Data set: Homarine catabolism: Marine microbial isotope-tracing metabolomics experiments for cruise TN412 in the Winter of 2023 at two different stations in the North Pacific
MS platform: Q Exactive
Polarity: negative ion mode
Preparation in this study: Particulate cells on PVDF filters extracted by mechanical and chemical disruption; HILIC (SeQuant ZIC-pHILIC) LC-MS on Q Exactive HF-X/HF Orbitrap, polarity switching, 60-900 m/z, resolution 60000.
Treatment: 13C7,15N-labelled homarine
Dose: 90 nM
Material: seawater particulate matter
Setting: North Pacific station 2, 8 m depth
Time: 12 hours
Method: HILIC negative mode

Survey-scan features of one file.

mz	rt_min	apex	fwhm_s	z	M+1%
61.995	9.46	6.3e6	625	-	-
62.996	9.46	4.5e6	626	-	-
142.916	9.46	3.4e6	25	-	-
140.918	9.46	3.3e6	25	-	-
264.737	9.47	2.7e6	20	1	12
260.741	9.47	8.2e5	20	1	17
61.017	9.49	5.0e5	7	-	-
61.987	9.54	1.1e6	10	-	-
61.996	9.54	5.7e5	178	-	-
180.841	9.58	4.8e5	26	-	-
61.017	9.63	5.9e5	4	-	-
184.822	9.65	1.1e6	33	-	-
180.826	9.65	1.1e6	34	-	-
109.040	9.72	9.0e5	10	-	-
65.013	9.72	4.4e5	16	-	-
61.987	9.86	1.5e6	25	-	-
132.056	9.94	7.3e5	13	1	6
74.993	9.95	7.2e5	99	-	-
83.024	10.03	1.2e6	11	-	-
91.029	10.03	6.8e5	15	1	5
253.093	10.09	5.7e5	13	-	-
289.070	10.14	7.4e5	12	1	10
134.894	10.14	6.1e5	7	-	-
98.966	10.15	4.4e5	7	-	-
155.910	10.23	9.1e5	28	1	14
155.001	10.26	1.0e6	18	-	-
197.807	10.29	1.1e6	6	-	-
160.841	10.29	7.4e5	4	-	-
162.838	10.29	7.0e5	5	-	-
98.966	10.31	5.3e5	9	-	-
129.892	10.35	7.1e5	9	-	-
107.035	10.41	1.1e6	12	-	-
109.040	10.41	7.8e5	18	-	-
65.013	10.41	4.8e5	11	-	-
129.892	10.48	7.9e5	13	-	-
94.924	10.51	9.9e5	33	-	-
106.040	10.57	6.3e6	8	1	5
83.024	10.57	1.3e6	11	-	-
107.035	10.57	1.0e6	4	1	4
132.056	10.57	7.4e5	8	1	10
109.040	10.57	7.3e5	8	1	6
65.013	10.57	6.3e5	4	-	-
91.029	10.57	6.2e5	8	-	-
92.024	10.57	6.0e5	4	-	-
145.051	10.57	5.7e5	8	1	10
289.070	10.73	1.1e6	14	1	11
162.838	10.82	3.1e6	4	-	-
160.841	10.82	3.0e6	6	-	-
94.924	10.82	9.6e5	20	-	-
110.925	10.82	5.6e5	5	-	-
154.017	10.87	4.8e5	12	1	4
129.892	10.94	5.8e5	9	-	-
245.043	10.99	5.9e5	9	-	-
92.024	11.01	4.6e5	5	-	-
92.927	11.08	2.8e6	4	-	-
94.924	11.08	1.8e6	4	-	-
160.841	11.08	1.2e6	4	-	-
162.838	11.08	1.1e6	6	-	-
129.892	11.08	6.1e5	5	-	-
83.024	11.13	7.3e5	9	-	-
70.945	11.16	1.2e6	19	-	-
72.942	11.19	1.1e6	18	-	-
61.987	11.21	7.4e6	23	-	-
129.892	11.22	7.1e5	8	-	-
96.969	11.25	4.1e6	47	1	1
94.924	11.27	7.2e5	6	-	-
130.888	11.29	1.1e7	11	1	12
128.891	11.29	9.3e6	11	1	12
110.925	11.29	7.7e5	29	1	13
134.883	11.29	7.6e5	8	-	-
146.866	11.29	5.4e5	18	-	-
144.869	11.29	5.1e5	54	-	-
155.910	11.30	7.7e5	5	1	16
83.024	11.32	7.7e5	7	-	-
109.040	11.32	5.9e5	6	-	-
134.894	11.32	4.9e5	8	-	-
91.029	11.32	4.6e5	8	-	-
170.833	11.33	6.4e5	9	-	-
168.836	11.35	4.4e5	8	-	-
115.003	11.36	5.8e5	8	1	7
129.018	11.41	4.9e5	9	-	-
109.040	11.42	6.5e5	12	-	-
132.056	11.46	5.5e5	20	-	-
90.970	11.50	7.1e5	17	-	-
124.006	11.58	2.2e6	10	1	3
90.970	11.61	7.2e5	11	-	-
128.031	11.63	9.9e5	10	1	2
61.987	11.64	2.3e6	8	-	-
115.003	11.69	1.2e6	10	1	6
94.979	11.71	7.9e6	19	-	-
172.957	11.71	1.2e6	11	-	-
76.969	11.71	1.0e6	16	-	-
154.947	11.72	5.2e5	10	-	-
95.979	11.72	4.4e5	18	-	-
267.072	11.93	2.1e6	10	1	10
90.970	11.99	8.2e5	24	-	-
91.029	12.00	9.6e5	82	-	-
132.056	12.00	8.5e5	28	-	-
80.964	12.07	5.1e5	56	-	-
165.019	12.18	1.2e6	16	1	9
121.028	12.18	5.5e5	13	-	-
341.109	12.21	7.4e5	11	1	13
61.987	12.46	1.5e6	25	-	-
132.056	12.47	1.0e6	86	-	-
146.045	12.63	4.2e6	9	1	7
107.035	12.63	8.7e5	5	-	-
102.055	12.63	6.3e5	9	1	5
151.062	12.63	5.6e5	9	-	-
61.987	12.64	1.6e6	4	-	-
128.034	12.64	5.7e5	9	1	9
61.987	12.74	1.5e6	6	-	-
317.055	12.77	1.6e6	13	1	9
61.987	12.82	1.4e6	15	-	-
109.040	13.11	1.3e6	87	-	-
105.045	13.20	4.5e5	86	-	-
61.987	13.23	1.4e6	10	-	-
90.970	13.23	9.5e5	70	-	-
117.018	13.31	6.0e5	9	1	5
80.964	13.40	6.0e5	58	-	-
212.075	13.53	3.2e7	822	-	-
61.987	13.64	1.4e6	28	-	-
133.013	13.67	5.7e5	9	-	-
80.964	13.71	4.8e5	11	-	-
109.040	13.76	1.6e6	13	-	-
105.045	13.82	4.8e5	16	-	-
61.987	13.84	1.2e6	12	-	-
118.040	13.90	4.6e5	20	-	-
165.019	13.94	4.9e5	9	1	10
80.964	13.94	4.5e5	8	-	-
133.013	13.99	6.5e5	10	-	-
61.987	14.04	1.2e6	6	-	-
107.036	14.05	9.2e5	5	-	-
120.056	14.08	7.0e5	40	-	-
136.051	14.08	5.8e5	25	-	-
82.029	14.08	5.5e5	7	-	-
90.009	14.08	4.7e5	18	-	-
105.045	14.15	6.3e5	19	-	-
82.029	14.15	4.6e5	5	-	-
61.987	14.18	1.3e6	13	-	-
130.040	14.18	5.7e5	29	-	-
90.970	14.22	1.0e6	56	-	-
105.045	14.25	6.3e5	8	-	-
118.040	14.25	5.1e5	18	-	-
82.029	14.27	5.6e5	8	-	-
82.040	14.30	5.1e5	36	-	-
90.970	14.32	1.1e6	41	-	-
136.051	14.33	6.0e5	13	-	-
82.029	14.35	6.1e5	11	-	-
61.987	14.36	1.1e6	7	-	-
90.009	14.41	5.4e5	32	-	-
120.056	14.42	8.0e5	6	-	-
121.051	14.42	6.2e5	6	1	8
133.051	14.42	5.1e5	55	-	-
132.983	14.45	5.8e5	137	-	-
121.051	14.52	5.8e5	21	-	-
130.040	14.52	5.3e5	15	-	-
74.993	14.53	2.1e6	217	-	-
61.987	14.53	1.2e6	17	-	-
80.964	14.56	4.5e5	36	-	-
81.045	14.61	6.1e5	45	-	-
68.013	14.63	9.5e5	45	-	-
82.029	14.63	6.5e5	10	-	-
123.055	14.71	4.6e5	47	-	-
61.987	14.75	1.1e6	9	-	-
136.939	14.94	2.4e6	20	-	-
214.070	14.94	1.7e6	821	-	-
108.019	14.94	4.6e5	17	-	-
156.012	14.95	5.1e6	820	1	7
90.009	14.95	8.1e5	18	-	-
80.964	14.97	8.8e5	41	-	-
86.024	14.97	4.9e5	45	-	-
92.024	14.98	1.2e6	40	-	-
194.927	15.00	1.3e8	17	1	0
65.013	15.00	2.1e6	61	-	-
96.976	15.00	2.0e6	16	-	-
97.206	15.00	6.9e5	19	-	-
69.008	15.00	5.2e5	18	-	-
316.861	15.01	1.6e6	19	-	-
176.916	15.01	1.5e6	14	-	-
216.909	15.01	1.5e6	23	-	-
330.842	15.01	1.5e6	13	-	-
292.895	15.01	1.2e6	11	-	-
96.959	15.03	1.0e9	18	1	0
314.864	15.03	6.7e6	18	-	-
121.051	15.03	8.7e5	14	-	-
412.832	15.03	6.8e5	11	-	-
81.952	15.03	5.9e5	8	-	-
106.040	15.04	1.2e7	32	-	-
97.958	15.04	8.7e6	18	-	-
79.956	15.04	4.7e6	16	-	-
83.024	15.04	4.4e6	25	-	-
107.035	15.04	3.3e6	32	-	-
109.040	15.04	3.0e6	71	-	-
91.029	15.04	2.3e6	70	-	-
195.926	15.04	2.2e6	17	-	-
68.013	15.04	2.1e6	6	-	-
82.029	15.04	1.1e6	14	-	-
105.045	15.04	1.0e6	32	-	-
122.035	15.04	8.6e5	72	-	-
65.997	15.04	8.2e5	9	-	-
